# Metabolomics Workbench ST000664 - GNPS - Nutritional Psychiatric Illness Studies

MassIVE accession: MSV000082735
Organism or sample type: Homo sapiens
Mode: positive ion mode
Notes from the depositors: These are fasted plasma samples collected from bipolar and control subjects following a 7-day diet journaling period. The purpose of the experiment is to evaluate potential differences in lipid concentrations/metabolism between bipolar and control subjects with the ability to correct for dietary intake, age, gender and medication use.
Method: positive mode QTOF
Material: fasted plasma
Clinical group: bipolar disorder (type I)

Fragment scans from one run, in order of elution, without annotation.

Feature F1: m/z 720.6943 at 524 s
1. 59.0627 94
2. 184.0732 21
3. 264.2621 11
4. 278.2852 9
5. 282.2835 10
6. 369.3524 12
7. 579.5341 226
8. 590.4581 11
9. 633.6296 8
10. 644.6249 21
11. 644.6506 21
12. 660.5853 9
13. 662.6449 14
14. 702.6349 6
15. 703.5630 7
16. 718.3685 8
17. 718.3973 11
18. 720.6982 999

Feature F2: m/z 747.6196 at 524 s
1. 59.0614 183
2. 184.0734 344
3. 262.2523 181
4. 369.3520 446
5. 370.3544 410
6. 553.3531 72
7. 553.3842 101
8. 606.5402 50
9. 630.5660 57
10. 630.6171 999
11. 648.6124 103
12. 648.6340 84
13. 659.6248 78
14. 662.5381 65
15. 712.5912 101
16. 730.5693 62
17. 730.6657 62
18. 745.4250 83

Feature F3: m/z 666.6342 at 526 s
1. 236.2355 25
2. 252.2664 85
3. 264.2698 368
4. 282.2717 37
5. 282.2876 27
6. 339.2908 135
7. 367.3218 114
8. 369.3466 120
9. 384.3856 21
10. 551.5024 22
11. 618.6060 91
12. 630.6137 258
13. 631.5724 393
14. 648.6310 999
15. 649.6014 74
16. 666.6287 586

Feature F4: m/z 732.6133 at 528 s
1. 184.0723 664
2. 311.2750 126
3. 433.3272 238
4. 435.3442 159
5. 435.3656 139
6. 437.3578 428
7. 437.3750 195
8. 439.3643 120
9. 439.3979 140
10. 461.3625 449
11. 461.3906 205
12. 463.3730 123
13. 465.4138 185
14. 571.4697 999
15. 571.5201 171
16. 573.4969 890
17. 715.5498 127
18. 715.6004 499

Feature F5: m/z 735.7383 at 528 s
1. 250.2539 73
2. 264.2679 146
3. 282.2806 20
4. 419.3325 49
5. 588.6112 29
6. 600.6158 107
7. 618.6130 999
8. 636.6283 277
9. 675.5229 22
10. 718.5259 37
11. 735.7397 131

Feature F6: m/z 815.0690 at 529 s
1. 184.0743 815
2. 185.0843 54
3. 195.0364 37
4. 324.9050 49
5. 411.0541 59
6. 427.0132 680
7. 445.0141 67
8. 518.9248 30
9. 603.0290 999
10. 621.0392 986
11. 621.5331 46
12. 651.6201 41
13. 748.5050 36
14. 780.5320 33
15. 796.7336 45
16. 797.0632 809
17. 797.6687 60
18. 815.0669 354

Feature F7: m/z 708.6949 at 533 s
1. 59.0629 125
2. 409.3268 43
3. 411.3465 105
4. 437.3637 243
5. 463.3778 99
6. 465.3910 39
7. 547.4724 522
8. 632.6352 41
9. 691.5801 17
10. 708.6967 999

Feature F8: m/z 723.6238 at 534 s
1. 59.0629 153
2. 323.2165 29
3. 323.2298 11
4. 369.3578 14
5. 370.3577 22
6. 379.2500 12
7. 452.2298 11
8. 453.2154 13
9. 529.3621 17
10. 580.3678 32
11. 608.5710 156
12. 663.4402 13
13. 663.4672 19
14. 663.5164 26
15. 663.5339 13
16. 664.4846 30
17. 706.5024 397
18. 723.6245 999

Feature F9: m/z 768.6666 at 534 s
1. 184.0749 124
2. 282.2835 19
3. 310.3087 72
4. 361.2651 26
5. 423.3695 25
6. 467.3752 315
7. 481.4206 20
8. 495.4076 209
9. 545.4681 41
10. 577.5302 29
11. 579.5335 294
12. 593.5403 22
13. 627.5363 197
14. 686.6439 77
15. 708.5679 32
16. 709.5292 37
17. 751.5579 26
18. 768.6616 999

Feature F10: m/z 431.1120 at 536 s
1. 116.9684 161
2. 134.9786 26
3. 195.0363 660
4. 237.0838 999
5. 431.1123 89

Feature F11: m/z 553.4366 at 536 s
1. 83.0883 28
2. 95.0905 15
3. 123.1213 34
4. 147.1156 28
5. 171.1225 40
6. 175.1644 10
7. 177.1607 41
8. 203.1803 38
9. 233.0067 23
10. 267.2143 88
11. 269.2298 25
12. 269.2495 38
13. 335.2800 42
14. 337.2650 42
15. 359.2368 58
16. 535.4434 27
17. 535.4950 18
18. 553.4328 999

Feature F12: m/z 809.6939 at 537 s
1. 184.0726 53
2. 432.3489 56
3. 433.3534 77
4. 463.3777 90
5. 464.3825 127
6. 488.3842 21
7. 512.3817 33
8. 616.1794 22
9. 626.5241 22
10. 626.5841 37
11. 648.4904 35
12. 648.5111 58
13. 672.6378 37
14. 748.6031 20
15. 749.6135 999
16. 750.5087 49
17. 750.5719 59

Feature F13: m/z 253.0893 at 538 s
1. 59.0634 469
2. 88.9376 38
3. 114.9524 29
4. 116.9684 779
5. 134.9786 71
6. 152.9894 28
7. 195.0359 999
8. 253.0891 112

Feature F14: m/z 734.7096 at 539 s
1. 437.3593 483
2. 463.3745 544
3. 573.4836 999
4. 635.6537 51
5. 717.6060 61

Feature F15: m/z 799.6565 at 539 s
1. 59.0624 49
2. 184.0739 51
3. 217.0182 157
4. 218.0193 24
5. 264.2675 8
6. 411.0445 223
7. 412.0523 82
8. 526.4136 13
9. 587.0555 15
10. 605.0708 60
11. 606.0558 24
12. 606.0897 20
13. 694.6032 8
14. 695.6143 48
15. 739.5431 12
16. 740.4981 17
17. 765.6483 10
18. 799.6456 999

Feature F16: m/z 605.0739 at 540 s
1. 217.0176 999
2. 411.0477 928
3. 605.0707 128

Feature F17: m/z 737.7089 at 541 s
1. 59.0628 65
2. 264.2704 209
3. 282.2827 53
4. 432.2774 81
5. 464.3829 57
6. 465.3801 53
7. 575.5103 50
8. 576.5000 64
9. 579.5239 171
10. 579.5493 66
11. 614.6221 59
12. 632.6308 999
13. 638.6485 94
14. 650.6528 304
15. 677.5138 69
16. 702.5764 129
17. 720.6088 48
18. 737.7117 111

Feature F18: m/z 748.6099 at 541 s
1. 59.0656 9
2. 100.1150 6
3. 184.0761 15
4. 213.1666 8
5. 264.1735 6
6. 308.2936 10
7. 369.3565 22
8. 385.2653 7
9. 432.3492 233
10. 449.3249 8
11. 450.3621 16
12. 450.3769 12
13. 492.3950 12
14. 670.5922 24
15. 690.5695 20
16. 731.5123 71
17. 748.6052 999

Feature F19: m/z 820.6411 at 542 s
1. 161.1329 28
2. 184.0729 19
3. 203.1806 12
4. 311.2566 31
5. 499.3755 140
6. 525.3879 20
7. 527.3936 14
8. 549.3951 35
9. 575.4949 24
10. 597.4872 161
11. 743.6158 27
12. 761.6240 11
13. 762.6389 14
14. 802.7177 28
15. 803.5905 20
16. 803.6382 13
17. 803.6713 37
18. 820.6378 999

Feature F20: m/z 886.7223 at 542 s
1. 195.0363 177
2. 237.0844 289
3. 253.0865 102
4. 549.4844 66
5. 573.4936 72
6. 575.4869 40
7. 575.5109 52
8. 587.4755 49
9. 589.4802 999
10. 591.4810 85
11. 591.5185 47
12. 599.5012 545
13. 613.4794 40
14. 706.7063 72
15. 724.7173 295
16. 851.7053 380
17. 869.7172 305
18. 883.8945 57

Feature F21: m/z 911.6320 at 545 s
1. 116.9674 59
2. 195.0366 999
3. 549.4830 114
4. 550.4905 156
5. 574.4951 61
6. 575.4941 47
7. 589.4803 42
8. 589.4983 44
9. 590.4975 65
10. 613.4770 60
11. 614.4709 61
12. 614.4900 45
13. 717.5931 68
14. 853.6880 49
15. 876.6938 148
16. 876.7310 102
17. 894.7217 454
18. 911.6387 803

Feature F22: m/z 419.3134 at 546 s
1. 57.0725 151
2. 71.0906 254
3. 85.1058 229
4. 122.1025 105
5. 127.1485 339
6. 149.0221 964
7. 149.0340 213
8. 167.0391 122
9. 195.0345 227
10. 203.1380 135
11. 275.1534 294
12. 293.1738 486
13. 298.9890 205
14. 299.0012 205
15. 314.9819 999
16. 358.9591 90
17. 384.3043 464
18. 402.3313 190

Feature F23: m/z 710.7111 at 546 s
1. 59.0627 117
2. 341.2015 8
3. 341.2145 6
4. 439.3585 8
5. 493.4176 6
6. 551.4911 26
7. 623.6432 9
8. 623.6674 12
9. 634.6285 8
10. 634.6540 10
11. 647.6310 13
12. 647.6702 15
13. 652.6365 19
14. 652.6721 7
15. 652.6840 8
16. 675.6246 38
17. 692.6622 7
18. 710.7085 999

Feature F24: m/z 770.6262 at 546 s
1. 161.1312 45
2. 184.0725 64
3. 471.3425 41
4. 473.3585 143
5. 497.3812 45
6. 499.3893 90
7. 501.3910 36
8. 525.3973 56
9. 547.4703 305
10. 549.4979 53
11. 629.5556 38
12. 688.6291 53
13. 688.6502 105
14. 708.6196 129
15. 712.3704 37
16. 735.5232 61
17. 753.6165 55
18. 770.6179 999

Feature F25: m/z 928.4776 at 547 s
1. 59.0637 24
2. 577.5309 6
3. 817.5154 10
4. 843.4109 34
5. 868.6221 6
6. 870.4289 47
7. 870.6906 5
8. 871.4216 5
9. 893.6351 14
10. 901.4684 149
11. 928.4749 999

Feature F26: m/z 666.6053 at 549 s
1. 264.2684 91
2. 265.2707 106
3. 266.2763 50
4. 278.2861 49
5. 279.2858 64
6. 283.2864 24
7. 618.6539 33
8. 630.6450 107
9. 647.6437 32
10. 648.6549 999
11. 666.6052 862

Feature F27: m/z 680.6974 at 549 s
1. 59.0640 30
2. 367.3371 42
3. 369.3521 397
4. 439.2049 61
5. 495.2693 188
6. 551.3229 225
7. 607.3937 298
8. 621.0461 24
9. 645.5642 112
10. 662.6484 43
11. 663.4497 999
12. 680.7040 275

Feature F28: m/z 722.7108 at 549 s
1. 59.0627 136
2. 147.1165 15
3. 367.3340 19
4. 369.3513 422
5. 425.3631 79
6. 439.3716 16
7. 449.3640 16
8. 463.3765 52
9. 465.3968 18
10. 561.4877 171
11. 607.5643 38
12. 623.6577 22
13. 646.6437 45
14. 671.5724 38
15. 686.6367 16
16. 705.4966 15
17. 720.4038 18
18. 722.7116 999

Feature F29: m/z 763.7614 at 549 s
1. 59.0627 88
2. 184.0733 46
3. 264.2694 134
4. 278.2876 36
5. 464.3802 22
6. 601.4999 26
7. 602.5066 30
8. 628.6436 58
9. 646.6446 999
10. 664.6601 230
11. 763.7658 135

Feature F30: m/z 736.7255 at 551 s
1. 59.0631 146
2. 179.0023 184
3. 368.2263 104
4. 431.2795 342
5. 437.3643 164
6. 449.2924 95
7. 462.3655 193
8. 463.3589 125
9. 463.3769 203
10. 575.5157 223
11. 576.4958 374
12. 577.5100 850
13. 683.5825 126
14. 701.5657 601
15. 701.6182 416
16. 719.5070 188
17. 719.5792 334
18. 736.7213 999

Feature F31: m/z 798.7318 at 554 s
1. 217.0178 556
2. 262.2520 48
3. 393.0325 34
4. 411.0451 999
5. 500.4824 44
6. 525.4064 25
7. 587.0574 40
8. 605.0748 250
9. 716.5948 137
10. 780.7283 264

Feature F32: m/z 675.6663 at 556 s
1. 281.2848 35
2. 360.3510 440
3. 638.5779 57
4. 640.6237 999
5. 641.6920 100
6. 641.7216 35
7. 641.9253 32
8. 642.0664 94
9. 642.1127 32
10. 642.2831 183
11. 642.4801 152
12. 642.6708 107
13. 642.8603 28
14. 642.8851 40
15. 658.6364 67
16. 675.6609 83

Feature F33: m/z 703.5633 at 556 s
1. 184.0729 156
2. 247.1359 20
3. 281.2973 22
4. 317.2068 43
5. 335.2299 15
6. 359.2015 23
7. 360.3504 242
8. 509.2989 29
9. 509.3223 39
10. 603.4647 23
11. 614.4972 33
12. 615.4780 180
13. 632.4932 43
14. 638.5800 27
15. 640.6243 511
16. 685.5521 71
17. 686.5625 30
18. 703.5674 999

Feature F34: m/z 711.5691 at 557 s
1. 343.2263 74
2. 411.3460 76
3. 412.3501 91
4. 437.3611 218
5. 438.3637 356
6. 439.3756 189
7. 440.3806 332
8. 465.3897 41
9. 466.3956 94
10. 549.4846 251
11. 550.4896 999
12. 578.5223 47

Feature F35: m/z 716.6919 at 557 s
1. 59.0634 408
2. 699.5996 10
3. 716.6878 999

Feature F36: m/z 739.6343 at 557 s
1. 438.3598 67
2. 439.3716 138
3. 440.3786 242
4. 441.3834 289
5. 442.3849 146
6. 463.3828 94
7. 464.3680 66
8. 464.3873 133
9. 465.3849 303
10. 466.3927 294
11. 467.4015 97
12. 468.4011 65
13. 576.5067 202
14. 577.5110 526
15. 578.5092 999
16. 680.6223 672
17. 681.6148 84
18. 737.2631 52

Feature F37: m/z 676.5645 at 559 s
1. 360.3517 252
2. 361.3557 249
3. 639.5788 36
4. 640.6273 111
5. 641.6283 999
6. 642.6962 40
7. 642.9300 22
8. 643.0720 40
9. 643.2902 99
10. 643.4877 39
11. 643.6758 39
12. 659.6412 53

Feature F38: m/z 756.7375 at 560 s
1. 100.1132 52
2. 337.2418 570
3. 355.2505 80
4. 397.2997 51
5. 416.3138 47
6. 458.3185 23
7. 696.5856 999
8. 741.5901 25
9. 754.1675 27
10. 756.7348 101

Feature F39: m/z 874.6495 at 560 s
1. 217.0180 482
2. 575.4934 25
3. 680.6186 999
4. 857.7368 20
5. 874.6497 917

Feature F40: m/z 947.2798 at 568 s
1. 59.0616 13
2. 59.0661 25
3. 100.1175 7
4. 335.1242 7
5. 343.2257 7
6. 680.6208 10
7. 780.6089 11
8. 783.0279 11
9. 804.5191 11
10. 885.0981 6
11. 887.6570 20
12. 947.2811 999

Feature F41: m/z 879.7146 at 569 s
1. 59.0628 52
2. 184.0739 12
3. 317.2057 10
4. 574.4860 14
5. 575.4999 12
6. 576.5145 20
7. 577.5302 5
8. 580.5385 9
9. 685.4271 7
10. 685.5519 238
11. 717.5941 12
12. 819.4406 6
13. 821.6340 9
14. 862.6878 19
15. 862.7696 7
16. 870.6614 9
17. 879.7212 999

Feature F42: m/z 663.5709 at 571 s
1. 147.1179 28
2. 161.1341 31
3. 277.2150 139
4. 287.2716 21
5. 295.2250 248
6. 369.3521 999
7. 439.2101 27
8. 495.2682 58
9. 551.3235 42
10. 607.3737 22
11. 607.3942 33
12. 663.5616 574

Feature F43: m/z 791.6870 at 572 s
1. 59.0623 65
2. 184.0769 26
3. 195.0352 23
4. 439.3824 19
5. 492.3955 24
6. 494.4332 15
7. 549.4664 13
8. 575.4735 36
9. 578.5096 16
10. 602.5195 35
11. 603.4529 27
12. 606.5372 50
13. 627.5406 15
14. 773.5236 15
15. 773.7855 38
16. 774.6511 17
17. 774.6632 19
18. 791.6846 999

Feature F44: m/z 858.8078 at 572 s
1. 545.4536 23
2. 547.4711 708
3. 549.4861 999
4. 573.4937 28
5. 575.5014 220
6. 585.4541 35
7. 613.4861 26
8. 823.6641 26
9. 841.6860 321

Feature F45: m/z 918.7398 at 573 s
1. 195.0351 46
2. 196.0400 19
3. 467.3666 18
4. 573.4941 11
5. 575.4929 33
6. 599.5018 18
7. 601.5172 102
8. 603.5309 50
9. 604.5541 13
10. 605.5487 19
11. 620.5289 12
12. 735.6218 16
13. 836.6778 22
14. 853.5278 12
15. 865.7500 20
16. 883.7711 204
17. 901.7701 30
18. 918.7497 999

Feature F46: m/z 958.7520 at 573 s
1. 195.0363 29
2. 237.0828 66
3. 238.0811 27
4. 339.2969 18
5. 599.5281 23
6. 605.5455 15
7. 623.4937 88
8. 625.5208 16
9. 647.4993 284
10. 647.5495 26
11. 649.4774 26
12. 649.5144 287
13. 651.5255 21
14. 659.4467 19
15. 923.7399 16
16. 941.6880 30
17. 941.7200 110
18. 958.7512 999

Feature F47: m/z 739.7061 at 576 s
1. 439.3778 264
2. 440.3813 379
3. 465.3924 251
4. 466.3963 433
5. 577.5175 261
6. 578.5208 999

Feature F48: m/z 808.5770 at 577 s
1. 59.0630 38
2. 88.0769 203
3. 184.0734 107
4. 495.4427 28
5. 521.4497 56
6. 535.4317 30
7. 549.4875 81
8. 551.4866 45
9. 577.5150 538
10. 579.5219 27
11. 603.5441 32
12. 605.5452 24
13. 625.5149 55
14. 749.5073 104
15. 773.6420 25
16. 791.6190 22
17. 791.6672 45
18. 808.5801 999

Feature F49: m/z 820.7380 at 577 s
1. 83.0875 8
2. 100.1130 138
3. 521.5164 6
4. 523.5217 17
5. 541.5361 6
6. 549.4915 6
7. 762.5930 14
8. 785.7505 10
9. 803.6322 7
10. 803.7599 125
11. 820.7314 999

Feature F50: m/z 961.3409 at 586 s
1. 59.0628 61
2. 339.2929 53
3. 340.2988 44
4. 601.5126 77
5. 648.5062 73
6. 649.5114 999
7. 650.5148 436
8. 650.5456 154
9. 651.5452 80
10. 652.5007 37
11. 652.5498 159
12. 821.6727 62
13. 901.6295 65
14. 902.7408 43
15. 943.7082 133
16. 944.6992 171
17. 944.7393 159
18. 961.3396 281

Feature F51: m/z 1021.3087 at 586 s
1. 59.0641 47
2. 116.9644 32
3. 195.0365 418
4. 196.0420 143
5. 822.6525 105
6. 827.1884 42
7. 847.6563 255
8. 1021.2990 999

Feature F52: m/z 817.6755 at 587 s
1. 517.4236 208
2. 518.4272 361
3. 519.4396 538
4. 520.4434 899
5. 521.4550 574
6. 522.4586 999
7. 544.4418 390
8. 545.4538 296
9. 546.4589 535
10. 571.4684 214
11. 572.4744 482
12. 573.4854 282
13. 574.4894 633
14. 576.5045 202
15. 599.4990 240
16. 600.5047 611
17. 602.5200 481
18. 800.6838 740

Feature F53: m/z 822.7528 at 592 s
1. 100.1125 170
2. 522.5173 46
3. 523.4748 26
4. 523.5185 85
5. 540.5320 25
6. 541.5317 61
7. 549.4864 37
8. 566.4327 24
9. 591.5324 33
10. 787.7771 80
11. 805.7828 558
12. 820.0291 30
13. 822.7565 999

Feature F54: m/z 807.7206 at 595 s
1. 59.0627 77
2. 184.0738 27
3. 493.4265 33
4. 495.4411 39
5. 507.4514 9
6. 508.4425 9
7. 519.4422 42
8. 521.4560 38
9. 547.4744 49
10. 549.4761 23
11. 575.5021 48
12. 577.5146 13
13. 578.4980 8
14. 606.5262 8
15. 646.5941 10
16. 789.7537 7
17. 805.1022 16
18. 807.7121 999

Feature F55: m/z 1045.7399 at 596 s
1. 116.9662 50
2. 195.0359 973
3. 851.6803 25
4. 875.7261 21
5. 899.7090 27
6. 900.7176 23
7. 1045.7338 999

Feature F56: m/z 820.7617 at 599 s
1. 520.4434 366
2. 521.4514 646
3. 522.4593 968
4. 523.4631 999
5. 524.4730 170
6. 525.4772 159
7. 545.4539 170
8. 546.4603 541
9. 547.4646 717
10. 548.4747 472
11. 549.4786 563
12. 574.4896 497
13. 575.4953 726
14. 576.5057 372
15. 577.5096 537
16. 602.5195 255
17. 603.5253 395
18. 803.7010 367

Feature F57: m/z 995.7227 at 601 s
1. 116.9687 26
2. 195.0354 484
3. 311.2341 29
4. 339.2888 35
5. 647.5034 140
6. 648.5066 264
7. 649.5165 517
8. 650.5181 999
9. 674.5251 29
10. 696.5067 89
11. 698.5189 57
12. 849.6873 29
13. 900.7141 25
14. 978.7571 201

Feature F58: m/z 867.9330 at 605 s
1. 521.4539 140
2. 523.4738 999
3. 550.4794 108
4. 551.4877 114
5. 563.7840 304
6. 563.8201 91
7. 564.7930 219
8. 577.5128 166
9. 578.5184 135
10. 579.5122 90
11. 579.5270 260
12. 580.5177 80
13. 580.5518 99
14. 593.5044 87
15. 595.4664 272
16. 623.4658 77
17. 623.5070 115
18. 864.9525 90

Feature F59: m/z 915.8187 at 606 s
1. 578.5209 36
2. 601.5197 29
3. 602.5219 58
4. 603.5342 500
5. 604.5380 999
6. 605.5537 27
7. 606.5504 53
8. 615.4935 21
9. 616.4996 52
10. 898.7564 280

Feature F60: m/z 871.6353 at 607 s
1. 261.2218 150
2. 313.2740 94
3. 550.4906 94
4. 571.4713 156
5. 572.4742 282
6. 573.4861 641
7. 574.4886 859
8. 575.5010 760
9. 576.5038 999
10. 577.5172 95
11. 578.5214 164
12. 597.4863 610
13. 598.4888 931
14. 599.5025 236
15. 600.5048 454
16. 602.5219 121
17. 836.7198 211
18. 854.7278 954

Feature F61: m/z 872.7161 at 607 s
1. 261.2216 78
2. 572.4756 140
3. 573.4842 367
4. 574.4913 662
5. 575.4969 999
6. 576.5059 848
7. 577.5097 896
8. 578.5207 94
9. 579.5253 103
10. 597.4874 181
11. 598.4905 641
12. 599.4962 831
13. 600.5078 216
14. 601.5098 278
15. 603.5269 78
16. 837.7227 159
17. 855.7346 959
18. 869.9578 74

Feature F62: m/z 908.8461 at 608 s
1. 299.2383 96
2. 337.2745 109
3. 561.4867 292
4. 563.4986 90
5. 575.5044 999
6. 587.5027 619
7. 589.5160 406
8. 599.4998 133
9. 609.4880 160
10. 611.5007 742
11. 623.5021 294
12. 635.5010 525
13. 637.5168 116
14. 649.5173 187
15. 826.6953 153
16. 890.8234 431
17. 891.7424 951
18. 902.7250 118

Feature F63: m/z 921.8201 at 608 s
1. 293.2272 71
2. 311.2385 131
3. 312.2419 78
4. 313.2739 73
5. 337.2745 55
6. 573.4861 54
7. 574.4879 85
8. 575.5004 826
9. 576.5039 999
10. 602.5208 53
11. 622.4908 93
12. 623.5022 228
13. 624.5053 405
14. 647.5013 262
15. 648.5051 494
16. 650.5212 97
17. 904.7443 508
18. 918.8163 83

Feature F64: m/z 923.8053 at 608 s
1. 312.2401 58
2. 575.4972 236
3. 576.5056 696
4. 577.5099 999
5. 578.5117 649
6. 599.4996 80
7. 600.5048 149
8. 623.4982 77
9. 624.5001 197
10. 625.5142 320
11. 626.5185 441
12. 628.5373 62
13. 648.5035 134
14. 649.5089 264
15. 650.5100 251
16. 888.7453 51
17. 906.7531 613
18. 920.8216 56

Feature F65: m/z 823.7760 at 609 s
1. 521.4555 147
2. 522.4599 476
3. 523.4641 896
4. 524.4671 804
5. 525.4764 453
6. 526.4800 308
7. 548.4751 443
8. 549.4777 908
9. 550.4837 999
10. 551.4937 711
11. 552.4969 553
12. 576.5054 357
13. 577.5102 727
14. 578.5134 764
15. 579.5197 247
16. 580.5286 204
17. 605.5405 113
18. 606.5451 120

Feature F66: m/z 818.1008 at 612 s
1. 184.0676 70
2. 252.2596 195
3. 518.5256 999
4. 518.5608 413
5. 519.4341 177
6. 520.5139 118
7. 520.5670 89
8. 521.4542 237
9. 536.5417 120
10. 545.4376 121
11. 547.4706 243
12. 549.4977 319
13. 573.4968 279
14. 575.4854 124
15. 759.6116 71
16. 760.5804 143
17. 782.7344 72
18. 800.7905 147

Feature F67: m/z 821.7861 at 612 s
1. 263.2378 35
2. 313.2722 25
3. 521.4559 412
4. 522.4588 644
5. 523.4713 521
6. 524.4739 808
7. 547.4708 626
8. 548.4741 999
9. 549.4864 304
10. 550.4901 554
11. 575.5026 476
12. 576.5048 935
13. 577.5174 141
14. 578.5204 320
15. 603.5327 49
16. 604.5377 134
17. 804.7126 92
18. 819.1032 56

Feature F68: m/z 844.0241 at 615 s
1. 523.4614 196
2. 544.5318 970
3. 544.5615 999
4. 545.4604 650
5. 547.4537 501
6. 547.4835 501
7. 549.4804 150
8. 549.4997 752
9. 571.5145 205
10. 573.4731 923
11. 576.5257 411
12. 577.5190 206
13. 599.4986 524
14. 785.5865 120
15. 786.5936 240
16. 826.7449 123
17. 826.7916 739
18. 827.7090 493

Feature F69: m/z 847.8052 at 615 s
1. 263.2380 74
2. 547.4718 491
3. 548.4743 704
4. 549.4858 781
5. 550.4883 999
6. 551.5019 89
7. 552.5078 154
8. 573.4860 660
9. 574.4893 973
10. 575.5016 569
11. 576.5037 851
12. 578.5208 93
13. 601.5186 390
14. 602.5211 755
15. 604.5369 111
16. 812.7202 103
17. 830.7303 424
18. 845.0378 76

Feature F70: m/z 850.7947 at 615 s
1. 548.4728 247
2. 549.4832 483
3. 550.4840 906
4. 551.4896 911
5. 552.4963 888
6. 553.4988 477
7. 573.4854 188
8. 574.4921 424
9. 575.4987 586
10. 576.4973 999
11. 577.5003 843
12. 578.5137 527
13. 579.5160 358
14. 602.5222 223
15. 603.5248 207
16. 604.5266 259
17. 605.5325 250
18. 833.7354 246

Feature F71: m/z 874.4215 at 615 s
1. 263.2374 49
2. 264.2415 34
3. 573.4877 131
4. 574.4910 313
5. 575.5002 633
6. 576.5045 999
7. 577.5082 588
8. 578.5211 102
9. 579.5248 59
10. 599.5030 309
11. 600.5056 733
12. 601.5103 525
13. 602.5226 274
14. 603.5255 171
15. 839.7406 49
16. 856.7461 227
17. 857.7488 400
18. 871.9719 29

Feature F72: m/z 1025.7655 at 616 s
1. 114.9506 19
2. 116.9684 55
3. 144.1034 24
4. 170.1271 18
5. 171.1493 19
6. 195.0351 872
7. 196.0405 200
8. 197.0442 48
9. 650.5344 39
10. 877.7303 81
11. 878.7385 34
12. 1008.6952 30
13. 1025.7798 999

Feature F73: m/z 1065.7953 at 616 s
1. 168.9839 61
2. 184.0714 250
3. 195.0354 274
4. 237.0828 999
5. 638.5011 80
6. 873.7749 55
7. 877.7241 247
8. 879.7501 114
9. 903.7319 312
10. 903.7606 49
11. 1005.7109 78
12. 1005.7463 44
13. 1021.7495 56
14. 1047.8916 76
15. 1047.9265 193
16. 1047.9524 49
17. 1048.7285 159
18. 1065.8015 489

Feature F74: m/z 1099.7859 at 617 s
1. 116.9680 55
2. 195.0356 999
3. 872.7677 37
4. 877.7365 39
5. 904.7324 72
6. 905.7475 368
7. 1099.7877 958
